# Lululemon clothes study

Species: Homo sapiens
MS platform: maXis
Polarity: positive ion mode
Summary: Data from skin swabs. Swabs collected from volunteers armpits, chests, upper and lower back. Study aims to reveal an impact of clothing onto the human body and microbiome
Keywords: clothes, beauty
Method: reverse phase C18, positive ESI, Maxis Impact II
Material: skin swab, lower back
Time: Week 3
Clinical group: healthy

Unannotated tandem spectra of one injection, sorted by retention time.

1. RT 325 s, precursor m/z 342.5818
#Peak m/z	Rel. Int.
81.0725	1892
93.0696	2230
105.0330	10000
106.0425	1959
139.1017	1824
149.0592	9932
151.1178	2297
173.1200	1892
187.1029	2162
198.1493	1892
214.9930	1959
227.1437	2028
232.9946	2703
241.0146	2365
241.2527	2297
251.0379	2028
254.2171	3242
258.0148	1959
265.0048	3242
266.0122	2230
267.0113	2297
269.0109	3445
283.0248	6890
284.0310	2974
285.0227	4797
287.0102	2703
327.1744	2028
335.0450	2095

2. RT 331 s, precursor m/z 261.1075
#Peak m/z	Rel. Int.
85.0654	1450
109.1071	2595
113.0583	1832
121.1020	1755
127.9414	458
157.1005	1603
183.1203	1755
199.1544	1680
203.1765	1755
208.1142	2137
225.1794	1832
245.1039	1680
261.1106	10000

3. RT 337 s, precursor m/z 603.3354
#Peak m/z	Rel. Int.
109.0632	3098
126.0515	2920
179.1478	3362
187.1289	4778
188.8994	2832
189.1140	5044
203.1295	4778
227.1264	10000
228.1267	5132
303.1573	3362
351.2644	3008
365.1464	2920
397.2204	5752
398.2297	2832
399.2355	2920
413.2514	8052
415.2279	5928
416.2188	3452
427.2361	5752
463.2625	3098
473.2082	2920
481.7678	2832
536.3220	3186
583.3447	5576
584.3547	4690
585.3239	3716
600.3369	2832
603.3369	5576

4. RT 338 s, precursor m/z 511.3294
#Peak m/z	Rel. Int.
79.0573	4273
97.0638	2816
107.0864	2816
123.0802	2913
134.0933	2913
163.1116	3593
177.0222	2719
183.0664	2719
210.0839	2816
243.1312	3301
245.0714	2816
245.2255	3398
255.1378	2719
265.1471	3788
266.1653	3301
267.1558	10000
269.2068	4467
288.2433	2719
296.1442	3106
323.1349	3009
328.6606	4952
343.1747	2816
357.2024	3106
364.1880	3204
384.2057	2913
407.6913	3106
509.2900	3106
509.3255	4273

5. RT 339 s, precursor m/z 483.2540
#Peak m/z	Rel. Int.
109.0676	2500
138.1382	3057
139.1160	2964
147.1177	2500
150.1379	2686
151.1131	2500
152.1136	2500
163.0744	2686
167.1070	4167
175.1565	2778
181.1207	2964
183.1364	3982
187.1128	2964
199.1656	4167
255.1632	2778
261.1499	2593
291.1312	2686
295.2264	2686
311.2502	2778
404.2885	2871
422.3364	2686
424.3360	3333
427.3401	2964
429.3225	2593
464.2500	3518
480.3081	3240
481.2666	5000
483.2588	10000

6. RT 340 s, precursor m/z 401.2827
#Peak m/z	Rel. Int.
109.1006	567
116.0257	567
123.0820	670
139.0405	850
151.1494	541
155.0897	515
177.0985	567
233.1573	799
235.2094	799
239.1720	593
245.1406	567
247.1715	825
249.0536	593
275.1378	645
281.2294	567
281.2524	567
282.2657	645
300.1286	619
301.1093	490
323.1913	567
341.2701	850
351.2494	876
351.2830	645
383.3162	721
384.2603	593
389.1949	696
397.1397	490
401.2860	10000

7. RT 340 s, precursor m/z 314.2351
#Peak m/z	Rel. Int.
105.0311	1747
123.1262	1988
127.1202	1505
141.1335	1626
149.0590	4638
149.0901	1626
158.9124	1626
169.0843	1626
175.1507	1445
185.0896	1505
187.1108	3073
193.1878	1626
195.1441	1686
231.0105	1505
243.2081	1927
259.1256	1626
263.0915	1807
267.1466	1626
268.2606	1566
277.2178	2289
279.2324	2229
281.2161	1626
295.2204	2831
295.2803	1566
297.1174	1927
297.2376	3073
312.2268	1626
314.2365	10000

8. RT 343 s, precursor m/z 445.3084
#Peak m/z	Rel. Int.
95.0842	6099
99.0591	9267
114.0692	8782
132.1127	8539
135.0796	6342
163.0793	9267
173.1196	6099
175.1062	6589
177.0564	7321
189.1269	7564
193.1244	8539
195.0638	6831
197.1162	6831
212.1583	7321
240.1528	6589
258.1523	7564
267.0656	6342
271.1885	6342
274.0492	10000
322.2437	9514
342.7142	7564
351.2051	6589
381.2570	6589
409.2523	6342
422.2499	7321
425.3575	6831
442.3560	7564
443.2809	6831

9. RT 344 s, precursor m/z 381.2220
#Peak m/z	Rel. Int.
85.0966	956
95.0455	919
105.0701	956
109.0655	1323
127.1161	1177
133.0805	2500
159.0836	883
175.0168	883
190.1253	919
193.1385	1030
195.1280	883
222.0940	1360
223.1399	992
239.1621	1287
249.0511	992
250.1807	1030
259.0590	1323
267.0366	919
273.2457	1323
308.2115	1396
319.2244	919
325.2109	956
363.2080	1066
371.2105	1250
379.1838	1030
379.2414	1508
379.3055	1729
381.2231	10000

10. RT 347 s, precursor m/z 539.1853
#Peak m/z	Rel. Int.
87.0457	799
95.0533	327
121.1130	363
125.0970	339
141.0890	496
149.0662	327
163.0999	460
173.1355	399
221.1572	375
233.0770	460
261.1885	339
267.1647	375
269.1627	375
271.2316	351
297.2041	533
335.2169	339
411.2738	363
417.1533	363
419.1299	351
459.2774	351
462.7666	363
465.3062	339
507.4999	339
519.3086	363
522.3521	436
523.3805	387
537.3356	375
539.1888	10000

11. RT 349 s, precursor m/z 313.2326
#Peak m/z	Rel. Int.
91.0540	629
95.0845	743
101.0614	771
105.0336	829
117.0516	857
124.1187	743
125.0946	800
127.1140	886
133.1037	1315
135.1171	1028
149.0576	1458
150.0698	1229
153.1225	829
173.1306	685
187.1470	771
200.0889	657
210.9655	914
218.1970	857
221.1783	972
223.1671	829
245.0637	685
255.1478	685
259.2005	829
263.2011	857
275.1919	714
277.2174	800
295.2271	629
313.2328	10000

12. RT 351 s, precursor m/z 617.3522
#Peak m/z	Rel. Int.
127.1002	7438
133.0483	8719
150.0987	8463
153.0926	8975
165.0870	9231
191.1342	7438
198.1157	8975
215.1332	7950
223.1248	7950
227.1305	8207
245.1509	7694
254.1524	8207
285.2115	9744
298.1349	8207
335.1850	8207
365.2449	7438
371.2471	7950
383.2116	7438
397.2436	8975
403.2437	7950
429.2551	10000
438.3272	7950
443.2231	7438
443.2608	8719
535.2856	7438
553.3044	7438
558.3452	8207
600.3572	7950

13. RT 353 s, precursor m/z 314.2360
#Peak m/z	Rel. Int.
91.0552	3165
95.0553	3924
97.0676	3924
97.0990	2659
101.0213	4051
107.0514	3672
121.0999	4178
137.0964	3038
147.1106	2911
149.0599	6458
150.0658	3544
160.1253	3924
165.0668	3038
197.1530	3799
207.1387	4432
213.1549	2911
231.0537	3038
237.2273	3038
243.2152	2532
249.1865	2911
267.2257	3417
268.2683	3544
279.2268	3924
280.2294	2911
295.1924	3038
295.2164	3292
296.2198	3292
314.2378	10000

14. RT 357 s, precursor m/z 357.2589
#Peak m/z	Rel. Int.
93.0699	2029
105.0287	3044
119.0791	2029
123.1157	2681
133.1014	2898
137.1385	1666
159.8383	1884
163.0744	10000
163.1078	1957
163.1357	2246
173.1096	2391
181.1130	1812
189.1137	2029
191.1375	2319
195.1728	1740
228.1359	1884
232.2207	2029
255.1541	1740
265.1821	2029
268.2686	1812
275.2051	4492
281.0637	1884
339.2614	2537
343.2426	1812
346.7307	1812
349.1750	2246
355.1658	2463
357.2616	7246

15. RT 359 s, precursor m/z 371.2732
#Peak m/z	Rel. Int.
109.0636	1298
125.1347	1731
135.0777	1443
160.0901	1635
175.1119	1250
179.1005	1202
190.9888	961
203.0009	1298
245.1323	1058
245.1822	1443
249.0641	1058
249.2213	1202
268.2623	5576
269.2622	2115
291.1927	1010
293.2126	961
307.1709	1635
309.1741	1635
309.2407	1106
333.2149	914
339.2548	914
356.2813	1346
357.2555	961
364.1923	1394
369.2415	961
369.2836	1106
369.3487	1202
371.2781	10000

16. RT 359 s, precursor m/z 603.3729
#Peak m/z	Rel. Int.
93.0775	4354
125.1013	8385
131.0736	4516
145.0887	5643
165.0874	5000
171.1038	5807
185.1364	5807
189.1082	9677
227.1353	10000
227.1989	5000
268.1707	4516
292.2097	4677
337.2001	4677
347.2315	5807
355.1545	4354
366.1026	4354
367.2701	5323
387.2415	5807
388.2345	4354
407.2737	4354
415.2650	4354
429.2470	5161
460.2924	5000
521.2535	4839
539.3724	4516
543.3712	4677
561.3597	4839
585.3646	5643

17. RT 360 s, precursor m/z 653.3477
#Peak m/z	Rel. Int.
147.0791	685
175.1117	591
180.0958	724
211.0931	1638
219.1391	591
227.1381	629
233.1225	609
241.1263	705
287.2165	571
289.0995	648
303.1907	648
317.2162	609
325.1839	648
350.2509	591
423.3194	743
437.2093	762
438.1971	705
445.2700	895
455.2320	591
463.3066	629
465.2462	1028
466.2495	667
639.4245	685
649.4155	762
651.3459	895
651.3814	800
651.4234	705
653.3512	10000

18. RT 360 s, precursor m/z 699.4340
#Peak m/z	Rel. Int.
89.0639	1641
97.0617	1799
196.0946	1641
207.0899	1799
208.1142	2169
211.1273	1799
214.1474	1641
229.1565	1746
231.1807	1799
258.0408	1693
264.1904	1746
292.0801	2222
306.1976	1799
309.2774	1799
365.2758	1958
369.2220	1746
395.1868	1958
399.1795	2593
465.3407	2805
483.2827	1693
515.3137	1693
573.3484	1746
585.3364	1958
694.3115	1693
696.4310	1799
697.0060	2169
697.4224	4761
699.4418	10000

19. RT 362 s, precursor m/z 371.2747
#Peak m/z	Rel. Int.
83.0494	1410
87.0528	1794
89.0617	1538
91.0535	2563
109.1022	1410
119.0850	1538
121.1015	2244
145.0879	2179
165.0942	1538
187.0316	2179
202.1551	1859
223.1322	1666
235.0779	1475
262.1313	1603
268.2623	3462
273.1690	1794
275.2646	2307
292.2865	1410
295.1192	1410
327.1015	1666
327.1627	1603
333.9660	1603
351.2639	1794
353.2074	1666
353.2336	1987
353.2635	2051
355.2365	2179
371.2762	10000

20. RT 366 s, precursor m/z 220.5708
#Peak m/z	Rel. Int.
105.0324	4055
105.0558	2433
131.1098	3513
160.9932	1711
163.0693	2252
178.9989	2162
197.0110	10000
198.0009	1892
199.0082	2433
209.0679	4685
212.9773	721
215.0217	2072

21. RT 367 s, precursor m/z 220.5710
#Peak m/z	Rel. Int.
105.0344	10000
113.0444	2974
114.0609	2433
123.0426	2522
157.0206	1351
163.0516	2883
163.0754	2974
189.0422	2252
191.1757	2343
192.1020	2433
197.0124	1621
202.0188	2433
212.0832	5586
214.9699	1711
215.0236	3604
218.0790	3875

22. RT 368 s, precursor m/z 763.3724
#Peak m/z	Rel. Int.
189.1326	1342
204.9973	1022
207.1385	1054
228.1355	1054
275.1253	1054
319.2161	1086
329.1409	1022
341.2650	6519
342.2708	2844
355.0338	1022
365.1370	1054
366.1446	3259
383.2509	1118
398.2011	1182
421.2296	10000
422.2278	2365
423.2383	1086
439.3747	1406
443.2043	1054
445.2088	1054
537.3522	1022
609.3893	1086
697.4001	1278
712.7190	1150
720.4649	1054
760.4700	1278
761.4517	1598
761.5130	1086

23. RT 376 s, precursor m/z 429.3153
#Peak m/z	Rel. Int.
90.0627	1234
95.0998	876
139.0972	974
143.1020	909
146.0881	844
153.0976	876
155.1447	942
155.9991	942
171.0976	1234
193.0831	779
223.1339	1039
223.2024	1331
242.8083	1136
248.2081	779
251.2023	746
252.0932	1006
286.1643	1104
289.9668	779
291.1651	1039
292.1344	714
309.2794	1039
332.2263	779
393.2451	812
395.2776	779
416.2278	779
427.3033	942
427.3617	1169
429.3158	10000

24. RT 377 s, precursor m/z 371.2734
#Peak m/z	Rel. Int.
101.0590	844
109.1006	753
121.0973	903
123.1175	1115
125.0585	753
137.0913	844
139.1133	632
151.1054	693
167.1787	723
179.1025	964
190.9633	753
197.1272	1085
209.0484	783
226.2530	994
239.0798	1265
239.2368	813
244.0537	903
264.2415	723
268.2640	1326
269.2699	1265
271.0899	813
280.1953	753
283.2738	934
297.2446	844
351.1525	844
357.2429	663
358.1883	783
371.2786	10000

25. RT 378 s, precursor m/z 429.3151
#Peak m/z	Rel. Int.
91.0537	779
109.1048	618
132.1034	672
145.1242	887
147.1126	645
159.1134	914
160.9879	672
167.1015	753
187.1436	645
199.0584	591
213.0816	672
225.0952	860
231.0530	565
233.9286	672
245.1470	565
305.1523	565
308.2143	672
309.2838	833
319.3116	672
371.1791	753
387.2450	591
392.8180	591
405.2853	779
411.1477	645
413.2704	618
427.3086	1666
427.3598	1317
429.3158	10000

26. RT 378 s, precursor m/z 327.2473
#Peak m/z	Rel. Int.
99.0432	1049
121.1039	679
127.0776	864
144.9947	648
161.1026	957
173.1116	803
177.0139	803
186.0338	617
196.0913	957
208.0275	1111
217.1943	587
219.1975	864
237.2174	648
239.1445	587
243.1338	401
276.1961	1080
281.2163	648
285.1540	679
293.2029	957
293.2479	648
298.1415	926
307.1908	494
309.2048	771
310.3086	494
325.2390	525
327.2475	10000

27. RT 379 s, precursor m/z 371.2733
#Peak m/z	Rel. Int.
85.1020	1338
91.0633	916
127.1114	1197
128.1148	845
137.1311	951
161.1270	810
175.0113	880
208.1713	916
238.1479	669
249.1923	880
251.1641	845
253.2198	1021
257.1773	916
263.0776	563
264.2385	880
268.2669	1302
277.1105	669
291.1987	704
310.1230	1091
336.1942	1162
336.2874	1197
338.2532	1057
343.2232	916
355.2323	951
355.3261	986
369.2596	775
369.3476	669
371.2755	10000

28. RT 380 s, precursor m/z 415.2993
#Peak m/z	Rel. Int.
115.0754	1744
150.1304	1946
189.1241	1141
201.1714	1544
216.1362	2214
217.1445	1208
237.2207	1410
242.2188	1744
273.1433	1410
284.2704	1477
288.9906	1677
293.0947	1276
297.1865	2686
301.0579	1544
327.2644	1611
334.3091	1410
337.2357	1611
339.2025	1677
351.2573	2281
352.3929	1611
361.2897	2080
387.2021	2080
395.2455	1812
397.3098	1208
397.3983	1946
399.2743	1410
413.2799	1276
415.3012	10000

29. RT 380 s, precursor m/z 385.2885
#Peak m/z	Rel. Int.
81.0742	767
159.1211	639
190.9498	735
199.0951	671
205.1168	767
209.1148	862
213.1137	767
215.1419	1054
233.1162	607
244.0633	1022
247.1092	575
253.1835	767
260.0533	575
271.2213	831
279.2096	639
291.1002	735
302.1750	639
305.1873	1054
314.2856	767
319.2229	895
341.1933	831
344.1868	703
354.2083	607
381.0548	703
383.2349	799
383.2731	1630
383.3284	703
385.2910	10000

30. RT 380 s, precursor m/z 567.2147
#Peak m/z	Rel. Int.
100.0486	1772
107.0821	1682
123.0402	1273
133.0813	1545
164.0778	1364
171.0688	1545
199.1035	1500
213.1573	1182
224.1045	1500
227.1967	1545
231.0895	1227
245.0038	1318
253.2388	1364
293.1697	1273
347.1026	1273
348.1203	1455
376.2418	1273
384.7061	1318
419.2619	1500
445.1823	2136
445.3553	1227
446.1921	1318
489.3188	3728
496.8069	1637
517.2540	1318
525.2791	1364
565.3647	1727
567.2189	10000

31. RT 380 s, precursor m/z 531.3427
#Peak m/z	Rel. Int.
85.1002	8103
89.0593	4484
117.0965	6205
132.8920	5000
133.0862	5346
139.0759	4654
148.1217	4827
153.0851	4484
183.1362	5000
187.0975	4484
189.1077	5000
195.1247	4654
201.1475	6551
235.0907	6551
257.2427	7243
273.2158	4827
283.1722	8103
411.3146	6032
412.3239	5689
451.3568	9481
452.3670	10000
453.3890	5516
497.2864	6724
515.3372	4827
517.2948	5000
529.3188	8276
529.3601	9308
529.8351	8103

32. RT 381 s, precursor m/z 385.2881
#Peak m/z	Rel. Int.
115.0731	1323
132.1034	769
136.9212	831
154.9361	1108
165.0893	400
175.0744	739
196.0940	523
243.2020	923
262.2220	831
263.1613	646
270.1300	954
283.2369	923
321.2325	677
329.1763	954
333.2428	677
339.2242	615
353.7135	400
355.1231	523
367.2567	1108
369.1445	585
380.9883	338
383.2747	2769
383.3164	461
383.7766	862
385.2929	10000

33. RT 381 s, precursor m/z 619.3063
#Peak m/z	Rel. Int.
95.0491	462
121.0995	519
162.1421	418
166.0965	404
177.1060	418
204.1310	491
213.2182	462
221.0915	433
249.1858	476
253.1467	418
267.1467	433
277.1931	433
311.2178	447
331.1577	462
351.2067	447
408.2551	447
427.7221	476
441.2166	491
450.1800	418
499.3593	1169
500.3558	563
501.3800	462
537.1757	476
539.3268	462
616.4581	534
617.3499	808
617.4175	592
619.3107	10000

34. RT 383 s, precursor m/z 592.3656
#Peak m/z	Rel. Int.
105.0712	2869
133.0844	6689
133.1032	2573
134.0885	2869
148.1215	2206
177.1007	2206
177.1330	2279
185.1302	2206
193.1214	2206
220.1508	2573
221.1341	2720
222.1201	2206
249.2234	2573
322.1039	2942
408.2573	2206
441.3795	2206
462.2085	2500
473.2730	2354
495.3867	8677
496.3907	3896
512.3758	3162
512.4138	10000
513.3250	2206
513.4209	7646
513.4874	2942
517.3613	3015
567.8332	3235
589.3845	2500

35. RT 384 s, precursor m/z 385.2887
#Peak m/z	Rel. Int.
109.1049	1333
169.1596	549
174.9849	706
185.1467	706
193.1188	784
219.0119	745
223.1366	902
226.2082	588
234.1389	667
243.0531	784
253.0740	745
255.0547	667
258.2099	1216
267.2120	1451
271.0901	863
281.2498	745
285.1373	863
288.1549	1059
300.2774	745
319.1872	784
327.2587	1059
330.2180	588
339.1217	706
360.2645	980
365.2849	1059
369.2787	706
383.2748	1451
385.2928	10000

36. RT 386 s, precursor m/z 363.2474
#Peak m/z	Rel. Int.
85.1002	5100
99.0810	6527
111.1194	5510
131.0892	6121
149.1366	6527
163.0769	6732
177.1125	5711
185.1523	4895
185.1929	4285
195.1195	10000
205.0798	4079
223.1457	5305
224.1434	5305
225.0089	5510
225.1582	5510
229.2104	2856
239.2279	3264
242.8981	1224
260.1594	2856
263.2295	5510
268.2582	4079
345.2112	5510
351.1978	6937
358.1700	2856
361.2331	2245

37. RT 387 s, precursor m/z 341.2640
#Peak m/z	Rel. Int.
135.1190	1439
137.1288	2046
149.1244	1364
160.1175	2046
163.0755	2803
164.0753	1364
169.1572	2046
187.1248	1742
190.1142	1970
195.1373	2651
209.1265	1895
213.1487	1818
228.1143	1895
239.1540	1591
240.2239	1288
241.1322	2500
263.2425	2197
277.2134	1970
294.2142	1895
297.2965	1591
307.2994	1515
309.1664	2651
327.2466	1970
327.2718	1591
330.0807	1439
341.2687	10000

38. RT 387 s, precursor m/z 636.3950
#Peak m/z	Rel. Int.
145.0980	5000
173.1275	4324
175.1431	6079
184.0762	10000
201.1235	4189
207.1355	5269
209.1207	4324
215.1391	4595
226.9908	5269
235.2099	4324
267.1555	4460
271.1821	5542
279.1698	4189
299.2397	4324
376.8565	4866
393.2765	4324
451.3196	4324
539.4197	4866
556.4376	9863
557.4555	7432
558.4817	5137
572.2324	4189
576.4083	4729
597.4380	4189
633.4110	5542
634.4484	8784
634.7139	5269
636.4006	4189

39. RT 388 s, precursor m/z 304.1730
#Peak m/z	Rel. Int.
113.0589	10000
114.0608	2781
147.1103	1893
151.1130	1835
239.0154	1716
241.1198	1183
285.2552	1420
287.1452	1243

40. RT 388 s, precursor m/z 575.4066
#Peak m/z	Rel. Int.
89.0563	1498
95.0862	1335
106.0522	1377
133.0849	3359
135.1005	1255
144.0802	1215
149.0514	1174
169.0846	1417
177.1129	2186
217.1270	1174
221.1362	1174
232.1261	1498
241.1569	1174
270.1533	1295
303.1590	1215
309.1488	1377
320.1915	1660
363.2419	1578
375.1934	1538
404.7567	1174
421.2399	1215
429.2437	1174
495.3876	1984
537.3287	1335
563.3490	1335
572.2921	1295
573.3882	2469
575.4146	10000

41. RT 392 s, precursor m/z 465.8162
#Peak m/z	Rel. Int.
87.0458	3442
89.0603	7051
90.0648	3032
90.0837	3032
111.1176	4673
113.1272	3442
117.0892	3606
133.0857	10000
175.0977	3279
177.0635	3032
177.1101	6475
213.2223	4099
229.0482	3032
276.1525	5410
283.1724	4180
289.1623	3279
296.1857	4263
301.2719	2952
333.1832	3853
347.1647	3279
385.2899	6147
397.2406	3196
443.3164	3689
451.3657	3936
458.3118	4263
463.2929	3525
464.2549	3606
464.3151	3606

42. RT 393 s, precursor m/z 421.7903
#Peak m/z	Rel. Int.
89.0603	5774
123.0804	2887
133.0840	8352
153.0954	2990
166.0919	2990
169.1938	4844
177.1166	8452
188.1045	3917
199.1182	3505
232.1266	3299
233.0591	2887
239.1176	3608
239.1461	4226
257.2537	2887
274.2248	2887
276.1541	3196
286.1344	3917
329.1925	5568
333.1911	3711
337.1709	3093
341.2735	2887
368.2090	2990
377.2259	3299
392.2433	3196
399.7451	3917
402.2735	3402
407.3338	10000
411.3148	4329

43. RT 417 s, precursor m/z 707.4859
#Peak m/z	Rel. Int.
127.1048	822
143.0901	856
163.0083	959
184.0754	1644
191.0078	1541
194.1195	1061
227.1590	856
234.1516	1165
267.1766	1165
279.1567	822
295.1203	1130
311.2628	1096
353.2499	959
374.7566	1096
419.3581	856
423.3356	925
440.1765	925
521.2845	856
549.3425	891
575.4099	1130
621.3643	856
646.4633	925
689.4639	891
704.3911	993
704.4387	1027
704.5263	1027
705.4183	925
707.4888	10000

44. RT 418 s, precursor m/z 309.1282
#Peak m/z	Rel. Int.
91.0595	483
117.1052	681
135.1028	681
176.1460	505
179.1427	527
226.0256	396
239.1447	527
266.1031	571
269.0937	439
271.2705	593
275.2737	439
277.2171	615
278.2155	505
288.0638	439
291.1818	461
307.2748	374
309.1284	10000

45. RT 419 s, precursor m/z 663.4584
#Peak m/z	Rel. Int.
137.1474	1174
143.1018	1218
215.1974	1174
225.1533	1434
227.1257	1348
229.1711	1130
235.1304	1261
241.1630	1261
241.2589	1261
245.1347	1174
261.1077	1434
267.1567	1305
304.2591	1218
319.1197	1174
335.1945	1261
337.0931	1130
351.2275	1174
405.2375	1130
433.3505	1305
434.2381	1130
439.3032	1174
453.2448	1261
483.3038	1261
547.1550	1130
554.3476	1261
610.1410	1392
661.4217	1740
663.4603	10000

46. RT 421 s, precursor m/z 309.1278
#Peak m/z	Rel. Int.
95.0838	547
107.0858	251
147.1170	569
153.0895	433
163.0253	775
168.1504	843
177.0955	501
193.0794	547
208.1418	706
215.9539	501
233.2005	501
239.0976	296
247.7567	478
261.1872	592
267.1394	569
277.2156	364
278.2245	592
284.8842	456
291.2792	797
306.7014	387
307.1131	684
307.2318	433
307.2815	569
309.1300	10000

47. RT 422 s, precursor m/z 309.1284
#Peak m/z	Rel. Int.
96.0537	467
96.0878	370
107.0882	515
123.1131	225
135.0657	258
137.1334	499
153.0949	419
162.1346	580
177.1226	403
181.0588	467
193.1935	386
204.9998	290
205.1566	338
219.8792	467
222.8897	483
260.2137	386
261.2009	483
261.2267	258
267.9123	274
275.2174	467
277.7805	370
291.2870	322
293.2105	306
305.0341	242
309.1311	10000

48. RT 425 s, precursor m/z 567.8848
#Peak m/z	Rel. Int.
80.0285	4238
89.0589	4021
99.0808	3914
109.0631	3044
111.1150	3586
124.0827	4348
133.0841	10000
135.0956	3914
151.1127	3044
177.1103	3152
208.1365	3914
223.1452	6089
251.1258	3152
283.2602	4238
285.2802	3804
329.2990	4890
365.1338	3262
377.2184	3479
386.2108	3804
392.1667	3044
394.1964	3696
445.2958	3369
461.2712	3586
521.3012	6523
541.8194	3044
552.3511	4673
559.3704	3804
565.3907	6738

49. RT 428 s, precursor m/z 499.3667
#Peak m/z	Rel. Int.
89.0607	4905
133.0842	10000
139.0338	4231
177.1112	9614
188.1124	4326
210.1244	3462
217.1066	6250
221.1423	5479
241.2373	3943
261.1326	5190
283.1781	4712
285.2738	8271
295.0689	4905
303.1454	3557
327.1675	3076
329.2998	4519
333.1851	4136
334.1919	3174
377.2149	7886
413.3116	3174
446.3229	3174
478.2652	4231
480.3967	5000
481.2482	3655
488.2889	6250
493.3429	7402
496.4117	4614
497.4207	3750

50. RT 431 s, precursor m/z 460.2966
#Peak m/z	Rel. Int.
89.0619	4211
91.0786	3052
98.1023	3052
133.0576	3369
133.0875	2632
146.0689	2316
151.0740	3369
169.1004	3579
195.1225	3052
196.0248	3157
213.1693	2737
217.1038	2632
239.1725	4316
248.2065	2421
261.2529	3999
267.1767	2527
287.1591	4211
328.0039	3264
333.1927	2316
426.3537	3052
437.2166	3264
443.3452	3052
444.2556	2632
444.3270	3579
444.7721	2947
457.3451	4841
458.3515	10000
460.2936	8843

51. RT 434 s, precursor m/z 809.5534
#Peak m/z	Rel. Int.
175.0980	647
175.1284	862
184.0696	647
231.2012	755
234.1813	674
263.2226	647
297.2204	701
315.1826	862
317.1762	728
369.2170	620
393.2046	647
451.2790	944
464.2916	620
473.2383	862
594.9181	647
649.4068	620
677.4786	1186
678.4797	728
692.4529	728
721.4843	620
736.3938	620
746.5505	647
767.0397	620
767.5196	647
769.0210	1132
775.5126	647
805.4949	620
809.5557	10000
